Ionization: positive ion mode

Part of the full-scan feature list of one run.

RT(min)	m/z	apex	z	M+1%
10.29	110.020	4.8e1	-	-
10.29	183.965	4.1e0	-	-
10.31	695.395	2.9e1	-	-
10.31	391.302	8.1e0	-	-
10.31	306.897	5.1e0	-	-
10.32	335.264	3.0e1	-	-
10.32	354.277	3.0e1	-	-
10.32	415.263	4.2e0	-	-
10.34	256.913	7.1e0	-	-
10.34	176.966	6.1e0	-	-
10.35	659.381	6.3e1	-	-
10.36	241.890	3.3e1	-	-
10.37	117.953	1.3e1	-	-
10.37	138.991	1.0e1	-	-
10.38	366.151	3.7e1	-	-
10.38	159.971	2.3e1	-	-
10.39	733.311	1.6e1	-	-
10.40	730.296	7.4e1	-	-
10.40	335.273	3.2e1	-	-
10.41	694.395	8.9e1	-	-
10.41	367.152	5.1e1	-	-
10.41	181.131	1.6e1	-	-
10.42	128.953	6.2e1	-	-
10.42	573.241	1.1e1	-	-
10.42	117.971	8.1e0	-	-
10.43	128.956	6.2e1	-	-
10.43	540.323	2.0e1	-	-
10.43	213.890	6.1e0	-	-
10.43	139.991	4.4e1	-	-
10.43	112.981	9.0e0	-	-
10.43	127.975	8.1e0	-	-
10.43	102.087	7.1e0	-	-
10.45	100.011	9.1e0	-	-
10.46	149.954	7.1e0	-	-
10.47	117.955	1.6e1	-	-
10.47	260.890	9.1e0	-	-
10.47	110.529	6.1e0	-	-
10.47	167.987	5.1e0	-	-
10.48	130.971	5.4e1	-	-
10.48	112.962	1.3e1	-	-
10.48	213.152	1.2e1	-	-
10.49	113.967	8.6e1	-	-
10.49	115.964	3.1e1	-	-
10.49	181.119	1.1e1	-	-
10.49	187.963	6.1e0	-	-
10.49	109.512	3.0e0	-	-
10.50	100.956	5.1e0	-	-
10.51	113.965	7.8e1	-	-
10.52	128.952	4.3e1	-	-
10.52	700.353	3.6e1	-	-
10.52	144.995	1.2e1	-	-
10.54	160.967	6.1e0	-	-
10.54	112.515	1.3e1	-	-
10.55	111.982	3.1e1	-	-
10.57	112.966	1.8e1	-	-
10.58	167.981	6.1e0	-	-
10.59	184.990	3.4e1	-	-
10.59	154.999	2.3e1	-	-
10.59	113.015	1.9e1	-	-
10.59	153.985	8.1e0	-	-
10.59	575.191	4.1e0	-	-
10.60	142.984	1.6e1	-	-
10.60	125.973	1.2e1	-	-
10.60	415.219	9.1e0	-	-
10.60	143.998	6.9e0	-	-
10.61	700.339	3.3e1	-	-
10.61	367.160	2.7e1	-	-
10.61	140.942	9.1e0	-	-
10.62	188.000	4.1e0	-	-
10.63	141.965	7.8e1	-	-
10.63	137.976	1.2e1	-	-
10.64	101.501	7.1e0	-	-
10.66	130.967	4.1e1	-	-
10.66	696.406	1.1e1	-	-
10.66	138.982	6.2e0	-	-
10.67	113.017	1.8e1	-	-
10.67	114.070	9.1e0	-	-
10.68	117.962	1.3e1	-	-
10.68	100.007	8.1e0	-	-
10.68	286.115	6.1e0	-	-
10.69	165.996	1.4e1	-	-
10.69	144.983	7.8e0	-	-
10.69	124.968	5.5e0	-	-
10.70	147.966	1.0e1	-	-
10.71	171.991	9.6e0	-	-
10.71	182.995	3.2e1	-	-
10.71	114.078	9.1e0	-	-
10.71	167.993	6.1e0	-	-
10.72	128.955	7.1e1	-	-
10.74	200.999	7.1e0	-	-
10.75	282.935	5.1e0	-	-
10.77	139.993	5.2e1	-	-
10.77	113.018	1.5e1	-	-
10.77	147.949	8.6e0	-	-
10.77	110.522	6.6e0	-	-
10.78	111.517	2.7e1	-	-
10.79	141.967	8.5e1	-	-
10.79	112.520	1.8e1	-	-
10.80	186.962	7.0e1	-	-
10.80	520.313	2.7e1	-	-
